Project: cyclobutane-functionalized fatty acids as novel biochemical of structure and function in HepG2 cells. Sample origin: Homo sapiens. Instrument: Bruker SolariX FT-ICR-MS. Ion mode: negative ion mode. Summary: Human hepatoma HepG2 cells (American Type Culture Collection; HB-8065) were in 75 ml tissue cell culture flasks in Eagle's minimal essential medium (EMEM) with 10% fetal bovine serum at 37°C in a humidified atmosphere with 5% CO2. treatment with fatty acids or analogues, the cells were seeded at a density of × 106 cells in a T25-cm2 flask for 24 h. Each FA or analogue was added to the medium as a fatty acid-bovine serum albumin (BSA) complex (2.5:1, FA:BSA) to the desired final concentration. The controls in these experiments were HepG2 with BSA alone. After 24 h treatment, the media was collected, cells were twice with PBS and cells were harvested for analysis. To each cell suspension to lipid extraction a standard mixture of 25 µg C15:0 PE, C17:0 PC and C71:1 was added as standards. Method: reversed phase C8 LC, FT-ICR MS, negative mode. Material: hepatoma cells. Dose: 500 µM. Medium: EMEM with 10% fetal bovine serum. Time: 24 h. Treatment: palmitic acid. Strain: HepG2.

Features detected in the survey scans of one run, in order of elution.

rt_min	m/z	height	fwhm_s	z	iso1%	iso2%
27.57	675.484	8.7e4	10	-	-	-
27.60	776.478	1.1e5	20	-	-	-
27.62	827.084	1.3e5	4	-	-	-
27.62	812.524	1.1e5	6	-	-	-
27.63	1480.047	1.2e5	14	-	-	-
27.66	782.552	1.4e5	13	-	-	-
27.71	840.555	1.2e5	9	-	-	-
27.71	726.529	8.5e4	6	-	-	-
27.74	802.510	1.1e5	14	-	-	-
27.74	818.571	7.9e4	11	-	-	-
27.75	779.551	8.8e4	6	-	-	-
27.77	857.654	9.7e4	8	-	-	-
27.77	741.511	9.5e4	17	-	-	-
27.77	777.572	7.4e4	7	-	-	-
27.80	231.553	8.2e4	4	-	-	-
27.82	803.564	1.1e5	13	-	-	-
27.90	857.588	1.3e5	11	-	-	-
27.90	777.501	1.2e5	13	-	-	-
27.93	688.479	8.9e4	13	-	-	-
27.94	812.523	1.0e5	4	-	-	-
27.96	776.576	9.8e4	13	-	-	-
27.97	776.478	9.6e4	12	-	-	-
28.02	752.543	1.3e5	27	-	-	-
28.02	765.510	8.6e4	9	-	-	-
28.05	1502.045	1.2e5	21	-	-	-
28.05	744.500	1.0e5	13	-	-	-
28.08	776.486	1.0e5	21	-	-	-
28.08	718.453	7.4e4	8	-	-	-
28.09	772.559	1.4e5	32	-	-	-
28.09	845.514	9.0e4	5	-	-	-
28.11	753.545	6.7e4	9	-	-	-
28.12	248.529	1.3e5	25	-	-	-
28.14	787.511	1.4e5	14	-	-	-
28.14	359.767	5.6e4	13	-	-	-
28.15	852.555	1.1e5	11	-	-	-
28.15	715.496	9.4e4	8	-	-	-
28.17	143.715	1.2e5	24	-	-	-
28.17	803.564	8.0e4	10	-	-	-
28.18	372.286	7.8e4	22	-	-	-
28.23	769.540	1.0e5	5	-	-	-
28.35	778.557	1.4e5	9	1	64	-
28.44	821.667	1.3e5	9	-	-	-
28.50	925.722	1.3e5	10	-	-	-
28.54	443.879	9.5e4	13	-	-	-
28.60	888.751	1.2e5	9	-	-	-
28.60	900.711	1.1e5	10	-	-	-
28.62	296.594	7.3e4	10	-	-	-
28.68	925.724	1.3e5	7	-	-	-
28.68	951.738	1.2e5	17	-	-	-
28.68	892.492	1.1e5	11	-	-	-
28.69	258.858	9.9e4	23	-	-	-
28.69	776.545	9.8e4	9	-	-	-
28.81	291.924	1.2e5	13	3	50	-
28.83	979.767	1.2e5	11	-	-	-
28.86	283.252	8.0e4	9	-	-	-
28.93	750.512	1.1e5	21	-	-	-
28.97	776.508	1.3e5	22	-	-	-
28.97	863.711	1.1e5	6	-	-	-
28.97	804.560	9.9e4	16	-	-	-
28.99	828.556	1.4e5	9	-	-	-
29.00	827.084	1.2e5	16	-	-	-
29.12	301.269	9.4e4	10	-	-	-
29.17	292.596	1.3e5	15	3	53	-
29.17	671.068	8.7e4	28	-	-	-
29.21	283.924	7.8e4	5	-	-	-
29.35	776.545	1.0e5	10	-	-	-
29.41	876.715	9.3e4	7	-	-	-
29.57	875.711	8.9e4	6	-	-	-
29.60	671.068	9.9e4	24	-	-	-
29.63	827.084	1.3e5	46	-	-	-
29.63	719.528	1.2e5	25	-	-	-
29.75	649.185	7.3e4	7	-	-	-
29.77	297.278	9.6e4	11	-	-	-
29.77	748.552	8.1e4	8	-	-	-
29.78	738.492	1.1e5	21	-	-	-
29.87	777.548	8.4e4	21	-	-	-
29.92	714.492	8.6e4	7	-	-	-
30.03	793.516	1.3e5	22	-	-	-
30.03	804.542	1.2e5	15	-	-	-
30.06	1004.613	1.3e5	12	-	-	-
30.17	259.193	7.5e4	39	-	-	-
30.18	740.508	1.1e5	10	-	-	-
30.18	267.531	5.6e4	12	-	-	-
30.20	766.522	1.4e5	48	-	-	-
30.20	719.527	1.2e5	32	-	-	-
30.24	714.492	9.0e4	15	-	-	-
30.26	805.561	1.4e5	24	-	-	-
30.26	738.492	9.5e4	9	-	-	-
30.27	804.542	9.8e4	8	-	-	-
30.29	258.858	1.4e5	343	-	-	-
30.30	776.498	1.0e5	53	-	-	-
30.32	844.511	9.0e4	7	-	-	-
30.33	777.548	1.1e5	18	-	-	-
30.35	742.523	1.3e5	11	-	-	-
30.36	671.068	1.1e5	28	-	-	-
30.38	806.573	1.1e5	19	-	-	-
30.39	827.085	1.1e5	11	-	-	-
30.42	459.197	6.6e4	10	-	-	-
30.47	297.278	9.1e4	15	-	-	-
30.50	267.531	5.8e4	15	-	-	-
30.53	742.523	1.1e5	7	-	-	-
30.53	748.552	1.0e5	12	-	-	-
30.54	844.511	1.1e5	7	-	-	-
30.75	742.523	1.0e5	10	-	-	-
30.75	297.278	6.7e4	9	-	-	-
30.77	459.196	6.5e4	7	-	-	-
30.86	259.193	7.8e4	22	-	-	-
30.89	742.523	1.2e5	9	-	-	-
30.89	719.527	1.0e5	13	-	-	-
30.90	794.520	8.9e4	7	-	-	-
30.92	740.507	9.5e4	10	-	-	-
30.96	804.543	1.2e5	9	-	-	-
30.99	748.552	9.7e4	18	-	-	-
31.02	844.511	1.2e5	12	-	-	-
31.05	798.583	1.3e5	6	-	-	-
31.05	777.548	1.1e5	12	-	-	-
31.07	714.493	9.8e4	10	-	-	-
31.07	776.498	9.0e4	42	-	-	-
31.14	267.531	7.3e4	22	-	-	-
31.19	804.544	1.2e5	6	-	-	-
31.20	844.511	9.7e4	10	-	-	-
31.23	671.068	1.1e5	30	-	-	-
31.25	751.515	1.2e5	12	-	-	-
31.25	742.523	8.6e4	9	-	-	-
31.28	766.522	1.3e5	63	-	-	-
31.28	777.548	9.7e4	16	-	-	-
31.28	297.278	7.2e4	7	-	-	-
31.32	794.519	1.1e5	5	-	-	-
31.41	716.508	9.4e4	30	-	-	-
31.44	776.498	9.9e4	4	-	-	-
31.44	649.153	8.8e4	5	-	-	-
31.46	777.511	9.6e4	6	-	-	-
31.50	802.561	8.1e4	6	-	-	-
31.53	777.548	8.9e4	5	-	-	-
31.57	738.492	1.1e5	53	-	-	-
31.57	748.551	7.7e4	12	-	-	-
31.59	267.531	6.7e4	12	-	-	-
31.60	742.523	7.5e4	6	-	-	-
31.68	259.193	6.2e4	41	-	-	-
31.69	844.511	1.0e5	11	-	-	-
31.69	819.529	7.3e4	4	-	-	-
31.72	671.069	1.2e5	26	-	-	-
31.78	714.492	1.0e5	5	-	-	-
31.95	844.510	1.1e5	20	-	-	-
31.95	716.509	9.5e4	12	-	-	-
32.05	776.498	9.5e4	21	-	-	-
32.07	819.530	9.8e4	21	-	-	-
32.07	671.068	9.7e4	5	-	-	-
32.13	267.531	5.8e4	18	-	-	-
32.19	716.509	1.1e5	20	-	-	-
32.20	802.521	9.9e4	14	-	-	-
32.20	748.552	8.7e4	4	-	-	-
32.28	819.531	9.5e4	5	-	-	-
32.29	777.548	1.1e5	9	-	-	-
32.29	738.491	9.2e4	8	-	-	-
32.29	830.572	6.2e4	9	-	-	-
32.31	259.193	6.3e4	19	-	-	-
32.37	766.522	1.1e5	52	-	-	-
32.37	827.083	8.4e4	6	-	-	-
32.40	714.493	9.1e4	9	-	-	-
32.55	742.523	9.0e4	9	-	-	-
32.56	806.572	9.3e4	11	-	-	-
32.57	844.511	1.3e5	41	-	-	-
32.57	267.531	5.8e4	9	-	-	-
32.60	805.561	8.5e4	14	-	-	-
32.77	776.498	8.7e4	11	-	-	-
32.80	718.524	1.1e5	39	-	-	-
32.83	742.523	8.8e4	13	-	-	-
32.86	459.197	9.9e4	15	-	-	-
32.90	716.508	9.5e4	38	-	-	-
32.95	267.531	6.4e4	21	-	-	-
32.98	827.084	1.0e5	13	-	-	-
32.98	806.574	8.0e4	8	-	-	-
32.99	740.507	1.1e5	9	-	-	-
33.04	804.544	1.3e5	37	-	-	-
33.07	802.521	7.8e4	7	-	-	-
33.08	748.552	8.0e4	11	-	-	-
33.10	819.529	1.2e5	7	-	-	-
33.22	844.511	1.3e5	24	-	-	-
33.26	742.523	9.1e4	14	-	-	-
33.26	806.573	8.3e4	8	-	-	-
33.34	648.648	6.9e4	11	-	-	-
33.35	776.497	8.1e4	6	-	-	-
33.35	259.193	6.5e4	23	-	-	-
33.37	794.519	1.0e5	23	-	-	-
33.40	738.491	9.5e4	28	-	-	-
33.41	805.561	1.1e5	12	-	-	-
33.59	671.069	1.1e5	4	-	-	-
33.59	716.508	9.9e4	8	-	-	-
33.64	805.560	9.7e4	11	-	-	-
33.65	259.193	4.8e4	7	-	-	-
33.66	718.523	9.4e4	5	-	-	-
33.68	459.196	9.6e4	17	-	-	-
33.68	748.552	7.8e4	9	-	-	-
33.72	267.531	6.0e4	5	-	-	-
33.74	738.493	8.9e4	11	-	-	-
33.77	671.068	1.0e5	14	-	-	-
33.78	766.521	1.4e5	27	-	-	-
33.78	806.572	8.8e4	5	-	-	-
33.80	844.510	1.4e5	44	-	-	-
33.86	827.083	1.0e5	24	-	-	-
33.89	779.534	7.3e4	7	-	-	-
33.95	805.561	9.2e4	16	-	-	-
34.02	981.101	9.8e4	12	-	-	-
34.02	747.549	8.7e4	5	-	-	-
34.05	459.196	7.4e4	5	-	-	-
34.07	716.509	9.9e4	10	-	-	-
34.07	267.531	5.7e4	12	-	-	-
34.10	766.522	1.0e5	14	-	-	-
34.10	819.530	1.0e5	7	-	-	-
34.16	671.067	8.1e4	5	-	-	-
34.20	777.550	9.4e4	5	-	-	-
34.25	742.523	8.6e4	8	-	-	-
34.28	747.549	1.2e5	19	-	-	-
34.31	766.522	1.2e5	11	-	-	-
34.34	671.068	1.2e5	9	-	-	-
34.43	827.084	1.2e5	8	-	-	-
34.50	794.520	1.1e5	5	-	-	-
34.59	844.511	1.2e5	18	-	-	-
34.59	806.572	1.1e5	4	-	-	-
34.59	716.508	1.0e5	21	-	-	-
34.65	747.549	1.4e5	11	-	-	-
34.68	766.499	6.6e4	10	-	-	-
34.77	802.520	7.2e4	12	-	-	-
34.78	747.550	9.1e4	7	-	-	-
34.84	766.522	1.2e5	11	-	-	-
34.89	714.492	1.2e5	5	-	-	-
34.93	806.572	7.8e4	12	-	-	-
34.95	649.914	7.4e4	4	-	-	-
34.98	804.544	1.2e5	23	-	-	-
35.04	827.083	1.2e5	31	-	-	-
35.05	819.531	1.0e5	27	-	-	-
35.08	747.549	7.6e4	16	-	-	-
35.20	671.068	1.0e5	17	-	-	-
35.20	259.193	6.1e4	12	-	-	-
35.23	649.491	7.0e4	5	-	-	-
35.26	766.521	1.2e5	4	-	-	-
35.32	827.084	1.1e5	7	-	-	-
35.41	766.522	1.0e5	11	-	-	-
35.46	806.573	8.7e4	12	-	-	-
35.49	714.493	7.5e4	5	-	-	-
35.53	804.559	1.4e5	10	-	-	-
35.59	827.084	1.1e5	13	-	-	-
35.64	459.197	7.8e4	9	-	-	-
35.65	794.519	1.0e5	14	-	-	-
35.65	766.522	9.3e4	14	-	-	-
35.65	267.531	6.5e4	15	-	-	-
35.89	716.508	8.6e4	20	-	-	-
35.89	259.193	4.5e4	5	-	-	-
35.92	806.572	7.9e4	4	-	-	-
35.96	766.499	7.3e4	7	-	-	-
35.96	267.531	4.7e4	4	-	-	-
35.98	827.083	9.8e4	11	-	-	-
36.01	747.549	1.1e5	16	-	-	-
36.01	794.520	1.0e5	6	-	-	-
36.01	802.561	8.1e4	7	-	-	-
36.04	804.543	1.2e5	13	-	-	-
36.08	459.196	9.5e4	20	-	-	-
36.13	766.521	1.1e5	16	-	-	-
36.14	671.068	1.3e5	44	-	-	-
36.17	805.561	1.0e5	17	-	-	-
36.19	806.573	1.0e5	8	-	-	-
36.25	827.084	1.1e5	15	-	-	-
36.29	747.549	9.8e4	7	-	-	-
36.40	738.493	7.6e4	7	-	-	-
36.56	671.068	1.1e5	22	-	-	-
36.58	805.560	8.7e4	13	-	-	-
36.62	827.084	9.7e4	15	-	-	-
36.67	804.544	1.3e5	18	-	-	-
36.70	267.531	7.4e4	7	-	-	-
36.73	819.530	9.4e4	13	-	-	-
36.74	716.509	9.8e4	10	-	-	-
36.76	747.549	9.8e4	11	-	-	-
36.79	807.577	7.8e4	7	-	-	-
36.91	827.083	1.0e5	10	-	-	-
36.94	718.524	1.0e5	10	-	-	-
36.98	747.549	8.1e4	10	-	-	-
37.05	845.513	7.9e4	6	-	-	-
37.07	804.559	1.4e5	40	-	-	-
37.08	805.560	1.1e5	9	-	-	-
37.11	806.573	1.2e5	45	-	-	-
37.11	819.530	1.1e5	30	-	-	-
37.13	738.492	1.0e5	10	-	-	-
37.16	777.548	8.7e4	9	-	-	-
37.19	716.508	6.9e4	10	-	-	-
37.22	766.521	1.4e5	48	-	-	-
37.25	742.523	8.2e4	9	-	-	-
37.26	776.545	1.4e5	9	-	-	-
37.46	804.544	1.4e5	41	-	-	-
37.47	845.514	8.0e4	7	-	-	-
37.50	738.492	9.3e4	24	-	-	-
37.62	776.545	1.2e5	20	-	-	-
37.64	747.549	9.0e4	19	-	-	-
37.67	459.197	7.3e4	5	-	-	-
37.71	981.102	1.2e5	12	-	-	-
37.71	749.565	7.2e4	7	-	-	-
37.77	806.572	1.1e5	10	-	-	-
37.77	794.519	8.0e4	5	-	-	-
37.79	750.512	1.1e5	60	-	-	-
37.79	857.656	7.3e4	9	-	-	-
37.80	870.524	8.9e4	9	-	-	-
37.95	804.545	1.3e5	7	-	-	-
37.95	1396.872	1.3e5	8	-	-	-
37.98	1369.862	1.2e5	23	1	87	-
38.13	766.521	1.2e5	41	-	-	-
38.14	804.560	1.4e5	15	-	-	-
38.19	649.935	7.5e4	5	-	-	-
38.32	747.550	9.4e4	7	-	-	-
38.37	806.573	9.4e4	14	-	-	-
38.40	845.514	9.1e4	8	-	-	-
38.43	776.508	1.3e5	196	-	-	-
38.43	766.522	1.1e5	18	-	-	-
38.44	714.494	7.0e4	9	-	-	-
38.49	1397.878	1.3e5	15	-	-	-
38.49	747.549	9.8e4	4	-	-	-
38.55	819.530	1.4e5	39	-	-	-
38.67	806.573	1.1e5	11	-	-	-
38.70	870.525	1.2e5	21	-	-	-
38.85	767.524	8.1e4	10	-	-	-
38.91	827.084	1.4e5	87	-	-	-
38.94	981.100	1.1e5	13	-	-	-
38.95	806.572	1.0e5	12	-	-	-
39.01	857.652	7.7e4	7	-	-	-
39.05	1371.869	1.2e5	8	-	-	-
39.05	1422.892	8.1e4	8	-	-	-
39.10	819.530	1.0e5	33	-	-	-
39.10	870.523	8.7e4	4	-	-	-
39.13	981.100	8.9e4	11	-	-	-
39.19	804.544	9.7e4	5	-	-	-
39.20	749.566	1.0e5	12	-	-	-
39.23	766.522	1.3e5	33	-	-	-
39.26	738.492	1.3e5	25	-	-	-
39.29	776.545	1.1e5	5	-	-	-
39.31	845.514	1.1e5	24	-	-	-
39.35	1371.869	9.8e4	7	-	-	-
39.38	649.775	8.6e4	13	-	-	-
39.47	742.523	1.1e5	10	-	-	-
39.49	870.525	1.2e5	21	-	-	-
39.50	714.492	7.0e4	4	-	-	-
39.56	750.511	1.0e5	13	-	-	-
39.58	845.514	9.6e4	9	-	-	-
39.65	766.522	1.3e5	39	-	-	-
39.67	804.544	1.2e5	17	-	-	-
39.67	740.508	8.3e4	4	-	-	-
39.67	267.531	6.2e4	7	-	-	-
39.77	806.573	1.2e5	27	-	-	-
39.77	716.508	9.7e4	9	-	-	-
39.82	805.562	1.1e5	9	-	-	-
39.83	1344.844	9.8e4	5	-	-	-
39.85	1423.897	8.5e4	6	-	-	-
39.85	794.517	5.8e4	5	-	-	-
39.86	870.524	1.0e5	6	-	-	-
39.88	747.548	8.7e4	7	-	-	-
39.98	776.545	1.2e5	12	-	-	-
40.04	827.085	9.0e4	13	-	-	-
40.06	750.513	9.1e4	23	-	-	-
40.07	845.513	1.1e5	13	-	-	-
40.13	870.524	8.8e4	4	-	-	-
40.16	714.492	8.4e4	10	-	-	-
40.19	1450.918	1.1e5	12	-	-	-
40.19	827.085	1.1e5	16	-	-	-
40.25	870.526	1.1e5	8	-	-	-
40.28	1371.872	1.0e5	9	-	-	-
40.29	1449.915	1.3e5	21	-	-	-
40.29	819.530	1.1e5	9	-	-	-
40.32	1344.855	1.3e5	7	-	-	-
40.34	802.522	8.2e4	5	-	-	-
40.35	751.514	7.6e4	7	-	-	-
40.38	845.515	1.1e5	11	-	-	-
40.41	793.516	1.2e5	14	-	-	-
40.46	459.197	8.3e4	16	-	-	-
40.47	854.570	1.0e5	13	-	-	-
40.49	750.513	1.0e5	11	-	-	-
40.53	716.507	7.7e4	5	-	-	-
40.55	819.530	1.1e5	15	-	-	-
40.58	1449.913	1.4e5	40	-	-	-
40.71	981.099	1.4e5	13	-	-	-
40.80	776.545	1.1e5	13	-	-	-
40.86	819.530	1.0e5	12	-	-	-
40.91	857.653	1.1e5	8	-	-	-
40.92	854.570	1.0e5	24	-	-	-
41.01	742.523	8.7e4	12	-	-	-
41.03	845.513	1.1e5	13	-	-	-
41.07	671.068	1.4e5	37	-	-	-
41.07	1450.918	1.0e5	5	-	-	-
41.09	804.544	1.2e5	40	-	-	-
41.09	747.549	8.9e4	12	-	-	-
41.15	740.507	1.0e5	11	-	-	-
41.19	750.513	1.2e5	16	-	-	-
41.23	764.506	1.3e5	37	-	-	-
41.26	804.560	1.3e5	39	-	-	-
41.31	804.544	1.3e5	9	-	-	-
41.32	827.084	1.2e5	13	-	-	-
41.37	805.561	8.3e4	7	-	-	-
41.40	747.550	9.0e4	10	-	-	-
41.43	1449.916	1.4e5	17	-	-	-
41.53	854.570	1.3e5	15	-	-	-
41.53	742.523	7.8e4	12	-	-	-
41.55	804.544	1.2e5	20	-	-	-
41.59	1374.888	1.0e5	12	-	-	-
